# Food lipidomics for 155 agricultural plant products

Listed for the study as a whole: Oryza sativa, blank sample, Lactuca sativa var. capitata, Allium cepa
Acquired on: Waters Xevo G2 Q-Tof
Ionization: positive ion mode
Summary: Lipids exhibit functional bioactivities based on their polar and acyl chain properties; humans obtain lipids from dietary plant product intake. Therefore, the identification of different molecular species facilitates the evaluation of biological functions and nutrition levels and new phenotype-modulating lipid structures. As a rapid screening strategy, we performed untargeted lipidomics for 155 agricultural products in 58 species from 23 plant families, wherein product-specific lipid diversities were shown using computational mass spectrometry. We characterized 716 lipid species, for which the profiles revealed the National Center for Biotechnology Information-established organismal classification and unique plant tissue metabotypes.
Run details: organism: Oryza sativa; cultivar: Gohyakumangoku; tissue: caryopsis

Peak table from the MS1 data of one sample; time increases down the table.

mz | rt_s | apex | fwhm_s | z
139.074 | 394 | 7.6e2 | 2 | -
125.099 | 394 | 7.5e2 | 1 | -
102.092 | 394 | 6.1e2 | 6 | -
1025.834 | 394 | 5.9e2 | 5 | -
157.086 | 394 | 1.1e3 | 10 | -
167.107 | 394 | 9.6e2 | 17 | -
188.956 | 394 | 1.5e3 | 2 | -
928.758 | 394 | 1.2e3 | 6 | -
183.102 | 394 | 1.1e3 | 10 | -
255.158 | 394 | 7.4e2 | 5 | -
422.324 | 394 | 6.1e2 | 2 | -
716.534 | 394 | 6.0e2 | 2 | -
156.114 | 394 | 6.8e2 | 2 | -
932.769 | 395 | 1.1e3 | 2 | -
744.599 | 395 | 6.9e2 | 2 | 1
428.377 | 395 | 6.6e2 | 1 | -
139.045 | 395 | 6.6e2 | 2 | -
123.079 | 395 | 6.4e2 | 6 | -
225.115 | 395 | 6.0e2 | 5 | -
449.329 | 395 | 1.0e3 | 1 | -
906.767 | 395 | 7.7e2 | 1 | -
267.159 | 395 | 6.6e2 | 5 | -
734.659 | 395 | 1.1e3 | 2 | -
229.144 | 395 | 1.0e3 | 10 | -
673.580 | 395 | 1.0e3 | 8 | -
205.086 | 395 | 9.7e2 | 9 | -
223.136 | 395 | 8.1e2 | 3 | -
934.792 | 396 | 1.5e3 | 3 | -
909.731 | 396 | 9.7e2 | 4 | -
338.340 | 396 | 8.5e2 | 7 | -
246.171 | 396 | 6.7e2 | 13 | -
171.101 | 396 | 1.0e3 | 10 | -
734.672 | 396 | 1.3e3 | 2 | -
211.133 | 396 | 1.3e3 | 12 | -
908.753 | 396 | 8.8e2 | 7 | -
181.120 | 396 | 8.0e2 | 2 | -
517.293 | 396 | 7.7e2 | 7 | -
674.580 | 396 | 5.9e2 | 5 | -
669.613 | 396 | 1.5e3 | 6 | 1
934.810 | 396 | 1.1e3 | 6 | -
929.776 | 396 | 8.1e2 | 6 | -
935.828 | 396 | 7.7e2 | 3 | -
735.659 | 396 | 6.6e2 | 5 | -
642.620 | 396 | 6.5e2 | 3 | -
904.758 | 397 | 9.6e2 | 4 | -
115.074 | 397 | 6.5e2 | 4 | -
519.299 | 397 | 6.0e2 | 5 | -
139.052 | 397 | 6.6e2 | 7 | -
713.674 | 398 | 1.1e3 | 3 | -
832.245 | 398 | 9.2e2 | 5 | -
185.117 | 398 | 9.0e2 | 8 | -
1029.752 | 398 | 8.6e2 | 4 | -
295.185 | 398 | 7.1e2 | 3 | -
953.821 | 399 | 1.2e3 | 4 | -
906.778 | 399 | 7.0e2 | 12 | -
157.088 | 399 | 6.6e2 | 7 | -
877.730 | 399 | 1.7e3 | 7 | 1
940.788 | 399 | 1.2e3 | 6 | -
927.783 | 399 | 1.0e3 | 4 | 1
237.180 | 399 | 9.1e2 | 4 | -
834.240 | 399 | 6.1e2 | 5 | -
655.629 | 400 | 1.8e3 | 5 | -
887.759 | 400 | 1.8e3 | 8 | -
926.778 | 400 | 8.1e2 | 7 | -
915.762 | 401 | 1.0e3 | 7 | -
114.091 | 401 | 7.4e2 | 8 | -
413.264 | 401 | 7.1e2 | 11 | -
836.731 | 402 | 1.0e3 | 8 | -
130.159 | 402 | 7.6e2 | 8 | -
327.075 | 402 | 7.1e2 | 2 | -
225.153 | 402 | 6.3e2 | 7 | -
280.160 | 402 | 5.9e2 | 2 | -
837.745 | 402 | 6.8e2 | 5 | -
267.155 | 402 | 6.1e2 | 8 | -
199.171 | 403 | 6.6e2 | 7 | -
934.698 | 403 | 6.1e2 | 3 | -
919.732 | 404 | 8.7e2 | 2 | -
183.105 | 404 | 8.5e2 | 5 | -
887.748 | 404 | 8.5e2 | 3 | -
103.109 | 404 | 8.4e2 | 2 | -
102.089 | 404 | 6.8e2 | 5 | -
157.090 | 404 | 6.6e2 | 2 | -
195.123 | 404 | 1.0e3 | 5 | -
862.729 | 404 | 6.1e2 | 4 | -
444.404 | 404 | 1.4e3 | 2 | -
836.741 | 404 | 1.3e3 | 2 | -
846.722 | 404 | 1.0e3 | 4 | 1
197.153 | 404 | 8.4e2 | 2 | -
213.151 | 404 | 8.3e2 | 2 | -
193.141 | 404 | 7.2e2 | 4 | -
393.291 | 404 | 7.0e2 | 3 | -
129.102 | 404 | 1.5e3 | 27 | -
197.117 | 404 | 8.4e2 | 2 | -
629.602 | 405 | 1.4e3 | 4 | -
237.174 | 405 | 8.9e2 | 3 | -
858.698 | 405 | 8.8e2 | 2 | -
933.793 | 405 | 6.8e2 | 2 | -
718.541 | 405 | 6.2e2 | 2 | -
151.097 | 405 | 9.9e2 | 25 | -
441.299 | 405 | 6.9e2 | 6 | -
201.112 | 405 | 9.4e2 | 11 | -
183.098 | 405 | 9.2e2 | 3 | -
371.317 | 405 | 7.7e2 | 2 | -
223.136 | 405 | 6.8e2 | 2 | -
139.076 | 405 | 6.0e2 | 2 | -
615.538 | 405 | 5.9e2 | 4 | -
167.032 | 405 | 5.9e2 | 10 | -
139.050 | 405 | 8.0e2 | 5 | -
919.749 | 405 | 7.5e2 | 2 | -
213.111 | 405 | 7.3e2 | 5 | -
858.735 | 405 | 6.8e2 | 6 | -
428.380 | 405 | 6.0e2 | 6 | -
338.337 | 406 | 9.0e2 | 2 | -
517.306 | 406 | 6.3e2 | 4 | -
773.269 | 406 | 1.6e3 | 3 | 1
772.273 | 406 | 1.3e3 | 3 | -
269.249 | 406 | 7.9e2 | 2 | -
629.612 | 406 | 7.5e2 | 2 | -
164.956 | 406 | 6.1e2 | 3 | -
420.320 | 406 | 1.8e3 | 19 | -
628.587 | 406 | 1.3e3 | 1 | -
183.101 | 407 | 1.3e3 | 4 | -
863.754 | 407 | 1.1e3 | 3 | 1
193.145 | 407 | 9.3e2 | 3 | -
628.619 | 407 | 6.9e2 | 2 | -
209.119 | 407 | 6.4e2 | 4 | -
111.082 | 407 | 6.3e2 | 2 | -
167.105 | 407 | 8.9e2 | 9 | -
227.200 | 407 | 7.2e2 | 3 | -
890.770 | 407 | 6.2e2 | 2 | -
255.156 | 407 | 6.0e2 | 7 | -
413.259 | 407 | 1.1e3 | 4 | -
371.304 | 407 | 9.0e2 | 1 | -
255.164 | 407 | 7.5e2 | 2 | -
195.128 | 407 | 7.0e2 | 2 | -
257.135 | 407 | 5.9e2 | 2 | -
201.110 | 407 | 6.0e2 | 3 | -
185.117 | 408 | 7.9e2 | 7 | -
218.136 | 408 | 6.8e2 | 1 | -
157.086 | 408 | 9.2e2 | 27 | -
188.958 | 408 | 1.8e3 | 28 | -
904.756 | 408 | 1.2e3 | 7 | -
680.634 | 408 | 8.0e2 | 2 | -
932.793 | 408 | 1.0e3 | 10 | -
909.794 | 408 | 7.3e2 | 3 | -
956.822 | 408 | 6.7e2 | 3 | -
858.741 | 408 | 6.4e2 | 1 | -
309.227 | 408 | 6.1e2 | 10 | -
699.602 | 409 | 9.0e2 | 1 | -
884.729 | 409 | 7.1e2 | 8 | -
255.161 | 409 | 6.3e2 | 2 | -
182.191 | 409 | 5.9e2 | 8 | -
905.766 | 409 | 1.1e3 | 7 | -
441.292 | 409 | 5.9e2 | 7 | -
702.702 | 410 | 9.0e2 | 2 | -
338.342 | 410 | 6.1e2 | 3 | -
295.191 | 410 | 6.1e2 | 4 | -
171.103 | 410 | 6.0e2 | 6 | -
413.268 | 410 | 7.9e2 | 16 | -
185.121 | 411 | 6.7e2 | 9 | -
427.376 | 412 | 1.5e3 | 4 | -
211.134 | 412 | 1.1e3 | 11 | -
229.144 | 412 | 8.2e2 | 5 | -
225.113 | 412 | 7.8e2 | 19 | -
865.684 | 412 | 1.7e3 | 5 | 1
861.740 | 412 | 1.6e3 | 6 | -
895.741 | 412 | 1.1e3 | 8 | -
393.290 | 412 | 8.2e2 | 3 | -
197.120 | 412 | 7.5e2 | 5 | -
909.699 | 413 | 1.7e3 | 6 | -
903.785 | 413 | 1.1e3 | 6 | -
237.158 | 413 | 8.4e2 | 4 | -
932.814 | 413 | 5.9e2 | 6 | -
444.399 | 413 | 5.9e2 | 3 | -
853.735 | 414 | 1.7e3 | 8 | 1
956.826 | 414 | 9.5e2 | 4 | -
103.116 | 414 | 6.9e2 | 7 | -
534.565 | 414 | 6.9e2 | 5 | -
213.112 | 414 | 6.4e2 | 15 | -
235.166 | 414 | 5.9e2 | 5 | -
822.733 | 414 | 1.6e3 | 7 | 1
958.815 | 414 | 7.3e2 | 6 | 1
951.774 | 414 | 6.6e2 | 8 | 1
193.143 | 415 | 1.0e3 | 10 | -
1030.866 | 415 | 8.3e2 | 10 | 1
179.111 | 415 | 6.4e2 | 4 | -
902.777 | 416 | 8.6e2 | 4 | -
195.123 | 416 | 6.6e2 | 7 | -
937.819 | 416 | 5.8e2 | 4 | -
508.546 | 417 | 1.8e3 | 5 | -
185.115 | 417 | 6.2e2 | 5 | -
928.803 | 418 | 1.1e3 | 9 | -
244.159 | 418 | 8.9e2 | 5 | -
229.148 | 418 | 7.7e2 | 7 | -
900.760 | 418 | 7.1e2 | 10 | -
943.813 | 418 | 8.9e2 | 6 | -
123.081 | 418 | 7.9e2 | 10 | -
207.153 | 418 | 6.6e2 | 6 | -
861.748 | 419 | 1.2e3 | 3 | -
153.091 | 419 | 7.9e2 | 9 | -
